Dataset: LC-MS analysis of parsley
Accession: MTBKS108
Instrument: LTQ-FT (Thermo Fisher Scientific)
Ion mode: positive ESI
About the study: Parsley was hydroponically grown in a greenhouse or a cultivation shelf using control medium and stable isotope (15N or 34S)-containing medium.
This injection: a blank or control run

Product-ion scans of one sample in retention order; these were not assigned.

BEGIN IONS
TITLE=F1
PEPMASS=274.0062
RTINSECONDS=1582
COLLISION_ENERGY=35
256.0361 999
233.0502 408
175.0104 378
256.9862 263
218.1545 198
189.0779 196
217.2511 143
202.2391 129
203.1524 118
156.1452 101
229.1490 87
165.2082 81
158.9888 77
123.9660 73
85.9901 73
199.2059 71
134.9223 68
183.8812 68
211.0391 68
214.8804 68
173.8811 62
235.2196 58
END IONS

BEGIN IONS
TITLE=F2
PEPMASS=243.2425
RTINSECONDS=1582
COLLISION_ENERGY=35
198.2134 999
225.1598 754
200.7967 280
201.9218 228
158.9209 107
171.1787 98
226.1517 90
152.9232 75
119.1330 59
199.0706 57
213.1895 43
145.1545 41
193.1935 40
185.1561 36
134.9615 32
207.2443 30
196.0028 23
189.0004 22
172.9130 22
94.9701 21
END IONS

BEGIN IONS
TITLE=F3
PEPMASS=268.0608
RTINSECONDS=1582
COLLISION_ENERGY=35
249.9931 999
226.8680 355
249.2955 218
252.0695 169
223.1232 167
135.9629 167
122.9576 149
251.1882 137
252.9919 122
212.0633 98
95.1118 80
109.0448 71
211.1325 55
167.8708 54
97.1105 53
184.9462 51
239.2596 47
244.8481 41
191.0695 38
182.1167 36
214.1553 32
195.0526 26
END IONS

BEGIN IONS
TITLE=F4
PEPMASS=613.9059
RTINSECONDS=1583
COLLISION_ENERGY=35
358.1601 999
248.8256 985
567.5861 873
355.1964 872
557.8212 746
537.3625 621
END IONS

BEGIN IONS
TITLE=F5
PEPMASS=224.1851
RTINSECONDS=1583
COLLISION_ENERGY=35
207.0719 999
182.8858 932
208.0384 227
206.1693 92
178.0758 76
204.0533 56
210.0942 29
165.0423 26
END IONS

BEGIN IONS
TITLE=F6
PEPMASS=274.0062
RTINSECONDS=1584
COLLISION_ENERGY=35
256.2544 999
217.2483 955
189.0905 833
229.0281 670
232.7869 652
149.0941 603
203.1357 524
257.1246 507
191.1426 457
215.0082 235
257.9890 231
185.1580 230
246.2685 191
176.9705 175
245.2266 143
231.1577 119
161.1765 111
176.1658 104
129.1155 103
151.1601 100
147.1918 87
229.9991 79
END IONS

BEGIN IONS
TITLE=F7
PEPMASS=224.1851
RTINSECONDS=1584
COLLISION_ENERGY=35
207.0153 999
182.8274 867
208.0896 177
200.8104 86
177.9338 65
206.0213 44
END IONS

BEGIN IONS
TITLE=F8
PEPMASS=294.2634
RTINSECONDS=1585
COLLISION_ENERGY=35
248.9993 999
276.0917 44
252.7484 41
172.9309 24
END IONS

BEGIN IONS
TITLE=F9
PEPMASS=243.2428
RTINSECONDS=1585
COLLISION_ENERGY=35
198.2056 999
225.0489 799
200.9734 158
183.1521 116
201.8713 114
97.0854 39
139.1599 34
214.9890 31
145.1420 28
152.9700 21
227.0354 20
END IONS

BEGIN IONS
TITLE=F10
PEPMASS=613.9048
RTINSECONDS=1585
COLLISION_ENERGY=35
454.6536 999
567.5978 878
596.0922 453
286.7852 373
597.4148 290
595.3000 281
267.0312 226
END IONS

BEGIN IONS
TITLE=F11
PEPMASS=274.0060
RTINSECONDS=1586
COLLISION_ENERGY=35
228.1150 999
232.8163 969
217.2116 758
163.1868 730
211.1065 589
256.1731 567
137.0794 361
231.0423 346
130.9727 345
189.1451 294
149.0890 192
246.2614 184
203.0985 179
250.7577 174
173.8227 168
191.0787 119
121.0079 114
135.1749 107
228.9300 107
177.1745 100
234.8372 99
191.8749 98
END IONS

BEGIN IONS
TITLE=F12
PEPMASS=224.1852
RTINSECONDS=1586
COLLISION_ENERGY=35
207.1305 999
182.9340 909
208.1060 163
177.9376 61
200.8527 55
205.9122 49
203.9156 29
180.1914 23
164.9729 23
END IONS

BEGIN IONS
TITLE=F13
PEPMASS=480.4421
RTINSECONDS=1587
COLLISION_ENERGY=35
439.0821 999
462.0370 815
376.3958 621
361.3493 474
450.5197 442
459.8488 320
462.9179 271
351.2496 180
242.7449 168
424.4552 154
END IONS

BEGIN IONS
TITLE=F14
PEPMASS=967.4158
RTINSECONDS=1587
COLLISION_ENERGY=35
505.2913 999
END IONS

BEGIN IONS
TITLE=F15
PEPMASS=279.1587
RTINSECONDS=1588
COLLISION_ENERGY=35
204.8906 999
149.0564 316
237.9101 131
260.9730 117
166.9874 58
237.0509 47
243.2225 30
233.1748 25
END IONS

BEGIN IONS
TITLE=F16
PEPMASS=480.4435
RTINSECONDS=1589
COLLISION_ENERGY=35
443.8974 999
462.1458 797
441.8685 647
453.0531 638
463.0222 533
434.7533 321
417.2360 256
390.8444 215
451.1206 191
END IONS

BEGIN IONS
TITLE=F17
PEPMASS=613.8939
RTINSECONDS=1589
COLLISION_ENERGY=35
557.7388 999
577.8248 874
END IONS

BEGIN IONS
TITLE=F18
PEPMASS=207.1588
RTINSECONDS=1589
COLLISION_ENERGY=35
151.0502 999
132.9599 440
145.0746 270
88.9578 168
189.1764 79
165.9329 30
190.9089 24
164.8602 22
118.9729 20
END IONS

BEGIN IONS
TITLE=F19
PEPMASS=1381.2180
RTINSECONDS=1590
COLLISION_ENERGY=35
1362.8628 999
END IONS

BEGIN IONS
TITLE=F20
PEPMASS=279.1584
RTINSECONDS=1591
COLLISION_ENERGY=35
204.7820 999
149.0220 283
237.8164 215
261.0300 109
233.0615 22
235.1601 20
END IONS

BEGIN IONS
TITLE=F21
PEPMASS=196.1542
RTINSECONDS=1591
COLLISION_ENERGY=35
154.9140 999
150.9914 500
178.0000 467
139.0530 171
154.1091 147
137.9510 103
179.0651 88
151.8368 61
81.0519 57
94.9594 56
149.8521 49
69.0096 42
173.0005 41
181.0479 36
128.1049 30
90.0381 30
160.0556 27
187.1789 26
118.9423 24
99.9431 23
132.0442 21
END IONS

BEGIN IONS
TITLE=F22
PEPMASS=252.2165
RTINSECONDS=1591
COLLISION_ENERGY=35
207.0938 999
234.0439 239
211.0092 225
228.8257 68
210.1650 45
235.2441 38
196.0438 28
233.2770 28
151.0222 28
225.2368 24
104.0201 23
END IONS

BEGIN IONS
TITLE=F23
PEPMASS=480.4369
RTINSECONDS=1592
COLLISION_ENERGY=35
224.8544 999
437.0344 819
437.9067 544
439.0593 486
463.1241 418
306.1545 346
450.8027 329
440.0143 231
END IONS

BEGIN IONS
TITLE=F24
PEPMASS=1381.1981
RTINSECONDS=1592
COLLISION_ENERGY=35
1353.7427 999
1326.3516 729
END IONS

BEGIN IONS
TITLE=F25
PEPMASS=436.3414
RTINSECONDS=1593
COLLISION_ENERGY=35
391.2365 999
END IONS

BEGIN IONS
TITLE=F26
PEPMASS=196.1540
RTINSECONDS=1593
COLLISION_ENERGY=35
154.9300 999
178.0058 335
151.0560 314
139.0867 174
138.1253 61
179.1230 57
151.9118 43
94.9503 31
161.0953 27
119.1112 20
END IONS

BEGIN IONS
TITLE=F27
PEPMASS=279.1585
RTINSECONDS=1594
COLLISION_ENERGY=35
204.9241 999
148.9821 336
237.9741 131
261.1978 90
166.9691 59
233.0650 38
234.8983 27
END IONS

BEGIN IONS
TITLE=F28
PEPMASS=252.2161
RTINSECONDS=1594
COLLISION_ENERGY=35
207.0969 999
233.9857 231
210.9042 220
228.9832 43
224.1292 24
235.2613 20
151.0350 20
END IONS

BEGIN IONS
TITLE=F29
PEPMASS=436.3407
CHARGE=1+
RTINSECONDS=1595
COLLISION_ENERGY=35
391.0811 999
390.4612 155
148.8598 23
END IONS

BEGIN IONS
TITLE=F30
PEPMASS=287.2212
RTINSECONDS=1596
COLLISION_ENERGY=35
270.9488 999
269.2323 737
224.9218 696
175.0750 502
223.0983 364
272.1193 349
199.1388 341
273.0997 257
125.0404 229
246.0235 195
186.9355 186
189.0724 185
162.9320 138
257.1356 133
110.9417 118
201.0968 108
173.1800 99
158.9807 95
215.1576 90
258.9865 89
231.1171 89
98.8932 82
END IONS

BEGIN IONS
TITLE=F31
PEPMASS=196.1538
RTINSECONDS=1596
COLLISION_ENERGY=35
154.9154 999
151.0957 277
178.1304 182
139.0265 164
152.0121 160
178.9270 105
138.1390 69
161.1704 60
175.1413 32
95.0911 31
125.1337 28
136.9897 22
79.1106 21
END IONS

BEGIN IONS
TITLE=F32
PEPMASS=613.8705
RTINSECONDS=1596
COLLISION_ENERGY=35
499.5895 999
536.6419 838
555.1354 784
269.2211 678
491.0496 677
567.2420 592
355.2273 519
END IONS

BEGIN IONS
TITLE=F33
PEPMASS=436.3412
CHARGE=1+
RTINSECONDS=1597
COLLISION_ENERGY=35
391.1164 999
149.0742 54
278.9973 47
END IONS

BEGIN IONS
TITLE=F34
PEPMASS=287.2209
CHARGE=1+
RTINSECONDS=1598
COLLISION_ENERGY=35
271.0144 999
225.1046 862
269.1129 846
174.9717 492
272.0078 372
222.9468 312
245.7249 201
231.2127 199
171.1305 184
186.9428 168
111.0740 162
259.2702 141
227.1464 118
201.1733 104
188.9966 102
229.2664 91
272.8563 81
159.0619 79
273.9462 75
108.0479 65
213.0421 63
160.9757 55
END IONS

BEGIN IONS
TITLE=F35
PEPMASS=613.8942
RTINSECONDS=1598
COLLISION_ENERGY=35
456.2793 999
559.6885 499
577.9391 422
571.1500 328
END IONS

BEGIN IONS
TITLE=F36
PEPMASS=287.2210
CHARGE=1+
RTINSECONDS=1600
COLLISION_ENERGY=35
271.0274 999
269.2231 481
224.8895 373
223.0351 352
272.1208 241
162.9411 219
270.2796 178
228.0462 147
174.9071 142
187.0205 122
202.8772 112
111.0986 111
188.8932 84
231.1570 81
227.2506 74
124.9222 66
274.8681 60
273.0792 46
161.1030 43
165.0662 41
145.1917 37
130.9386 37
END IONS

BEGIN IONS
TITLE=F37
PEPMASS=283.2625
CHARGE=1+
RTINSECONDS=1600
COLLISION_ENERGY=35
265.1623 999
247.2778 404
135.0818 228
94.9694 224
148.9888 161
109.0714 148
267.1105 140
121.0670 131
151.1556 117
137.0704 97
237.0565 85
163.1183 79
241.0615 61
123.0585 60
96.9711 58
213.0558 58
165.0914 57
169.0304 52
241.8557 52
185.1152 50
268.0314 49
191.1017 48
END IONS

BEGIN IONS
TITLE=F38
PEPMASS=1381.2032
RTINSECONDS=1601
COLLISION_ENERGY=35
1231.5376 999
END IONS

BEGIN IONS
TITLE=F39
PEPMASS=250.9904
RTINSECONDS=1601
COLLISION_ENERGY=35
232.9512 999
210.1019 81
234.9998 50
174.8837 43
235.9990 34
204.9744 30
117.0266 26
END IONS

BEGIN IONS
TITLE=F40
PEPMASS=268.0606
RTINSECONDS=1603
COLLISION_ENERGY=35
250.1451 999
226.9818 712
252.0574 183
225.2822 182
251.1205 167
169.9437 127
109.1400 115
96.9215 110
212.0395 94
222.9384 92
197.0416 80
239.8240 75
123.0802 74
179.0823 72
155.0935 69
237.1624 67
85.0806 61
95.0148 56
111.0982 55
232.2698 54
185.1311 53
245.0742 51
END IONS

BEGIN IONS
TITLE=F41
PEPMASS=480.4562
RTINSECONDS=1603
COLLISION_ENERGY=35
462.8092 999
452.7640 344
470.8329 277
400.2729 187
422.0997 146
438.8435 88
444.2191 87
439.7619 80
410.3224 80
205.0504 66
435.0542 60
END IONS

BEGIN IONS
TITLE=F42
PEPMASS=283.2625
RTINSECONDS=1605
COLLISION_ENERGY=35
265.1755 999
247.2968 578
95.0576 223
149.0702 207
109.1464 160
135.0687 122
213.2605 121
266.9353 105
241.2025 99
163.0243 73
164.9806 63
177.2046 61
123.0788 60
92.9646 60
121.1247 58
97.0553 54
111.1179 46
82.9101 43
191.1561 42
125.0080 40
255.0110 38
106.9959 37
END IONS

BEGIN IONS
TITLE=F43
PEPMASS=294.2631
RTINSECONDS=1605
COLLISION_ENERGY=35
248.9763 999
275.8073 46
252.8673 27
END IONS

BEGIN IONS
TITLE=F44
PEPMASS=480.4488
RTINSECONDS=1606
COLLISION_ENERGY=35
461.9867 999
382.0410 412
434.8949 399
368.8976 292
433.6773 236
421.0670 230
302.0294 180
406.9718 124
END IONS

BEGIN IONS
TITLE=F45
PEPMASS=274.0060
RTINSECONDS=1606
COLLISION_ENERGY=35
232.8563 999
256.1565 854
257.1599 441
148.9876 385
216.0868 299
201.1666 248
175.0843 233
217.0883 230
191.2354 185
246.0820 170
159.1451 167
229.0534 164
122.1246 140
147.1835 136
200.1552 131
122.9567 129
177.0614 127
144.1550 125
161.1189 119
164.1593 113
198.1030 113
202.7867 95
END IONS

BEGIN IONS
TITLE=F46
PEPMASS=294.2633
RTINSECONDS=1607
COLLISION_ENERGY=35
249.0445 999
275.9099 65
252.8695 20
END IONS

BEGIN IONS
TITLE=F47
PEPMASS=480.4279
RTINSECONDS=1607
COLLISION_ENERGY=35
434.6897 999
438.8037 884
461.7437 765
451.8678 538
459.9090 298
449.8100 298
345.3055 276
END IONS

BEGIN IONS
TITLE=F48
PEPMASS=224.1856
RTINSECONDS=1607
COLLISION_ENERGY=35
207.0430 999
182.8343 923
208.0858 220
200.9202 69
165.0164 53
205.9849 46
178.0516 40
177.1284 32
179.9394 21
END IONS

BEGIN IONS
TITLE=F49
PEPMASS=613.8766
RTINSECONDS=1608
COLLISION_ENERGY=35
596.0225 999
588.0510 215
578.7676 188
555.7299 142
567.6629 116
586.8015 116
223.2076 89
END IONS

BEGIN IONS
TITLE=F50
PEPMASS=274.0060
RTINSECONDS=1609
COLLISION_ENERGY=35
232.9907 999
256.0357 725
203.2203 372
256.9655 332
188.8450 305
163.1580 296
211.0528 243
217.0412 217
228.1518 215
178.2239 211
149.1008 200
218.1904 174
201.9296 135
136.9290 133
259.1324 128
194.9054 111
177.1633 104
196.9471 92
190.0707 91
255.2152 85
164.0281 73
215.2697 67
END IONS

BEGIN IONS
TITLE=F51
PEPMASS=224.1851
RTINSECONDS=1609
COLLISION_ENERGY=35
207.0394 999
182.9012 815
208.0225 202
206.1593 134
178.0102 86
200.8568 42
204.0458 31
END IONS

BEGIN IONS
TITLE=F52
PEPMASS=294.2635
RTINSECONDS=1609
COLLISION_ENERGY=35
248.9811 999
252.7759 49
276.0214 46
END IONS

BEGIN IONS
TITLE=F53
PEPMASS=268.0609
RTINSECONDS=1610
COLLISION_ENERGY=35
250.0162 999
227.0533 552
223.2327 231
122.8703 191
136.0826 143
251.0287 141
151.8371 133
223.9966 129
235.8707 107
248.9343 104
97.0533 83
252.9722 80
111.0865 79
108.8438 78
197.0896 77
232.2399 72
95.0901 69
210.8423 65
252.1775 52
169.9099 48
81.0896 46
193.8844 46
END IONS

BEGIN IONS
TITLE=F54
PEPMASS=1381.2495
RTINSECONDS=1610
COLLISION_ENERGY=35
1365.8004 999
END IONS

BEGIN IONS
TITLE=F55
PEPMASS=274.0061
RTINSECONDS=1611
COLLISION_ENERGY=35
233.0859 999
189.1481 632
217.2487 584
255.0993 519
202.9381 488
255.9893 457
247.7707 454
228.9903 341
211.0360 302
149.1508 243
177.0625 243
178.0377 238
156.0283 203
228.0922 180
147.1265 167
218.2385 141
159.9334 141
180.1409 128
150.1521 122
241.9605 115
231.0573 108
163.1773 99
END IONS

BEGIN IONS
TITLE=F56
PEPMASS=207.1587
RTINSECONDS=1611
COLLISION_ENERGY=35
151.0729 999
133.0089 466
145.0863 345
89.0526 138
189.0958 82
165.9862 36
END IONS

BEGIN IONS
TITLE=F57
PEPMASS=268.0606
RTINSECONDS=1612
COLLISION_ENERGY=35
250.1318 999
226.8928 626
251.0997 277
223.0732 187
252.0757 169
226.1882 85
193.1767 78
235.1405 70
152.0721 55
135.8997 54
109.0382 45
203.8194 44
188.9889 39
97.9843 36
210.0218 33
221.8892 30
208.1110 28
242.1506 27
209.1390 26
232.0562 26
236.1345 23
149.1342 23
END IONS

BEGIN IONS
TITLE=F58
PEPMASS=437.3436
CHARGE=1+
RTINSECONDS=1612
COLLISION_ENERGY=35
392.0983 999
391.0750 246
395.8667 48
280.0916 33
149.0561 24
293.9985 20
END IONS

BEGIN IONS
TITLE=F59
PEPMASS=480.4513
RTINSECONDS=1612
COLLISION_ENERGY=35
462.8688 999
462.2449 978
390.1646 945
439.7793 916
438.6510 871
444.0722 813
464.7722 751
432.1838 396
292.8104 393
305.3203 393
343.9305 309
415.9739 309
433.2361 281
END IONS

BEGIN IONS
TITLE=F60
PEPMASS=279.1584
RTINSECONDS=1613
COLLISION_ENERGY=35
204.7942 999
148.9525 308
237.7507 141
261.0984 110
167.0368 74
221.0742 40
233.1886 22
242.8044 21
END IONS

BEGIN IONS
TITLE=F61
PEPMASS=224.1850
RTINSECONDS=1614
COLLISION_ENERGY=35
207.0743 999
182.9060 823
208.0974 193
206.1232 77
178.0365 62
200.8171 50
165.0271 39
203.9180 25
END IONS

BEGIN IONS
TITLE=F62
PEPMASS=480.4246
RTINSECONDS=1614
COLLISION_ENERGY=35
433.9254 999
437.1628 826
444.9235 695
149.1421 487
464.6750 412
341.7555 283
466.1136 279
463.0048 251
283.2948 223
452.3714 208
343.1836 164
420.0578 134
453.0041 119
END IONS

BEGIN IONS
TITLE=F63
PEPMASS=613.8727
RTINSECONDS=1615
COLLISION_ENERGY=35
595.7800 999
582.4163 671
356.0853 415
357.3009 265
557.0543 265
551.7048 228
577.7500 195
286.0074 184
380.2320 183
268.0056 168
373.4424 122
END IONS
